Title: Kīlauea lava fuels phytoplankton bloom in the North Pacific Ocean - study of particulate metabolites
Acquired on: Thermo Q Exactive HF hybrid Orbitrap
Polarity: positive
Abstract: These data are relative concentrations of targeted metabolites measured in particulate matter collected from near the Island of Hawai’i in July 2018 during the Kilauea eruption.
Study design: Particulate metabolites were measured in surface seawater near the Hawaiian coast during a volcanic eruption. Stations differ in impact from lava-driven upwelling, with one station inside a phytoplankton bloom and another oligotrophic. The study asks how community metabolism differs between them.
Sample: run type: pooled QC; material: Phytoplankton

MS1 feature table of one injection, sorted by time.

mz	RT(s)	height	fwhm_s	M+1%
213.282	447	3.2e4	5	-
280.162	447	3.2e4	6	-
197.117	447	3.1e4	3	-
209.052	447	3.0e4	7	-
94.546	448	3.0e5	157	-
166.065	449	2.6e5	371	-
202.217	449	1.0e5	24	-
295.150	449	9.3e4	27	-
130.159	449	4.4e4	12	-
146.032	449	3.4e4	7	-
310.863	449	3.2e4	11	-
247.246	449	4.0e5	20	9
199.566	449	6.8e4	24	-
118.047	449	3.7e4	15	-
255.944	449	3.6e4	5	-
110.009	450	4.9e4	5	-
220.079	450	1.3e5	29	-
120.024	450	1.1e5	24	-
99.988	450	3.9e4	157	-
102.055	450	3.2e4	7	-
106.029	451	8.6e4	88	-
195.051	451	3.9e4	25	-
98.061	451	3.9e4	154	-
189.980	451	3.8e4	42	-
174.999	451	3.2e4	17	-
311.905	452	3.5e4	11	-
110.522	452	6.9e5	4	-
165.067	453	1.9e5	355	-
286.157	453	1.3e5	3	-
200.033	453	5.9e4	89	-
287.162	453	5.5e4	2	-
90.009	453	4.9e4	4	-
143.107	453	3.5e4	22	-
162.998	453	3.2e4	13	-
125.060	453	3.2e4	34	-
330.180	454	4.8e4	4	-
134.096	454	4.6e4	48	-
123.117	454	3.2e4	43	-
110.522	454	6.4e5	2	-
195.020	454	3.2e4	24	-
168.016	455	5.5e5	549	-
329.174	456	4.0e4	2	-
484.270	456	2.3e5	3	37
119.086	456	3.4e4	10	-
102.092	457	9.6e4	11	-
102.088	458	1.4e5	4	-
122.618	458	4.9e4	6	-
167.125	458	4.4e4	11	-
223.013	458	3.5e4	19	-
290.964	458	4.2e4	124	-
295.141	458	3.8e4	3	-
137.060	459	3.4e4	22	-
267.159	460	1.8e5	3	-
249.149	460	6.6e4	3	-
221.154	460	3.9e4	29	-
197.117	460	3.1e4	10	-
162.998	460	3.0e4	8	-
214.180	461	8.5e4	8	-
131.035	461	4.3e4	11	-
183.034	461	4.0e4	11	-
197.154	462	8.4e4	4	-
112.037	462	4.8e4	37	-
150.027	462	4.2e4	46	-
489.242	462	3.7e4	2	-
104.009	462	5.2e4	388	-
110.522	463	6.7e5	9	-
120.024	463	8.7e4	43	-
248.051	463	4.1e4	22	-
213.018	463	3.9e4	24	-
319.937	464	3.4e4	29	-
95.044	464	4.1e5	19	-
90.009	464	3.9e4	10	-
99.045	464	3.3e4	19	-
250.988	464	3.2e4	8	-
100.076	465	4.3e5	6	-
181.072	465	7.1e4	7	-
179.126	465	3.3e4	7	-
317.091	465	4.4e4	28	-
102.301	465	4.3e4	35	-
315.096	465	3.9e4	45	-
358.174	465	3.6e4	6	-
310.862	465	3.5e4	33	-
95.050	466	3.6e5	39	-
274.090	466	1.1e5	5	-
348.274	466	8.3e4	3	-
200.586	466	3.1e4	5	-
295.227	467	3.9e4	3	-
118.047	467	3.5e4	6	-
213.148	467	3.3e4	4	-
194.059	468	6.1e4	17	-
193.063	468	4.6e4	53	-
276.015	469	6.7e4	8	-
119.086	469	4.5e4	29	-
171.138	469	3.2e4	10	-
304.175	469	8.3e4	3	-
357.168	469	6.4e4	3	-
290.269	469	5.3e4	11	-
100.076	470	4.1e5	3	-
309.131	470	1.7e5	3	-
113.060	470	7.2e4	5	-
101.980	471	2.2e5	4	-
122.476	471	1.0e5	4	-
144.890	471	9.9e4	4	-
138.932	471	9.4e4	4	-
213.925	471	9.2e4	4	-
166.899	471	7.1e4	8	-
214.252	471	5.5e4	18	-
146.887	471	4.3e4	7	-
115.557	471	4.0e4	61	-
211.004	471	3.8e4	7	-
97.941	471	3.5e4	2	-
157.086	471	3.5e4	7	-
102.089	471	1.4e5	5	-
214.256	471	6.3e4	6	-
139.105	471	5.5e4	6	-
132.035	471	5.5e4	11	-
279.030	471	3.3e4	6	-
104.031	472	6.6e5	399	-
436.254	472	4.1e4	2	-
251.128	472	4.0e4	10	-
311.905	472	3.3e4	5	-
90.009	473	5.4e4	5	-
99.014	473	5.3e4	5	-
225.055	473	3.9e4	2	-
244.227	473	7.7e4	18	-
147.008	473	3.9e4	141	-
102.055	473	3.8e4	52	-
262.238	474	9.6e4	13	-
151.005	474	4.4e4	63	-
265.104	474	1.0e5	3	-
167.125	475	3.9e4	7	-
170.981	475	3.5e4	8	-
224.012	475	6.6e5	2	-
167.999	475	6.3e5	7	-
132.531	475	5.6e5	2	-
272.186	475	5.0e5	3	14
158.986	475	4.5e5	2	-
153.993	475	4.5e5	2	-
244.957	475	4.2e5	2	-
155.991	475	4.2e5	2	12
181.014	475	4.2e5	2	-
137.988	475	3.8e5	81	-
130.008	475	3.5e5	25	-
246.954	475	3.3e5	2	-
128.951	475	3.1e5	162	-
185.965	475	3.1e5	2	-
180.990	475	3.0e5	2	-
108.023	475	2.9e5	2	-
141.959	475	2.8e5	2	-
141.983	475	2.8e5	7	-
111.522	475	2.8e5	2	-
205.017	475	2.1e5	2	-
194.021	475	2.0e5	6	-
131.974	475	1.9e5	2	-
113.017	475	1.9e5	2	-
111.969	475	1.8e5	2	-
170.961	475	1.8e5	2	-
293.999	475	1.8e5	2	-
211.988	475	1.7e5	2	-
300.217	475	1.7e5	4	16
111.519	475	1.7e5	2	-
254.986	475	1.7e5	2	-
99.014	475	1.6e5	2	-
226.991	475	1.6e5	2	-
155.987	475	1.6e5	2	-
117.028	475	1.5e5	2	-
180.022	475	1.5e5	2	-
217.979	475	1.4e5	2	-
181.988	475	1.3e5	2	-
90.507	475	1.3e5	3	-
126.972	475	1.3e5	3	-
97.515	475	1.3e5	3	-
226.012	475	1.3e5	2	-
112.967	475	1.2e5	2	-
186.981	475	1.2e5	2	-
150.996	475	1.1e5	9	-
131.930	475	1.1e5	2	-
195.020	475	1.0e5	2	-
207.018	475	1.0e5	2	-
131.035	475	9.7e4	2	-
112.520	475	9.4e4	3	-
212.986	475	8.9e4	5	-
140.951	475	8.7e4	3	-
262.968	475	7.6e4	4	-
133.530	475	7.6e4	6	-
192.022	475	7.3e4	4	-
312.943	475	7.3e4	3	-
149.988	475	7.0e4	2	-
160.984	475	6.7e4	5	-
174.999	475	6.3e4	2	-
98.014	475	5.9e4	4	-
171.959	475	5.8e4	3	-
195.051	475	5.7e4	8	-
231.971	475	5.5e4	16	-
168.999	475	5.5e4	5	-
264.965	475	5.1e4	4	-
97.969	475	4.8e4	2	-
249.938	475	4.6e4	7	-
127.967	475	4.6e4	41	-
129.536	475	4.6e4	6	-
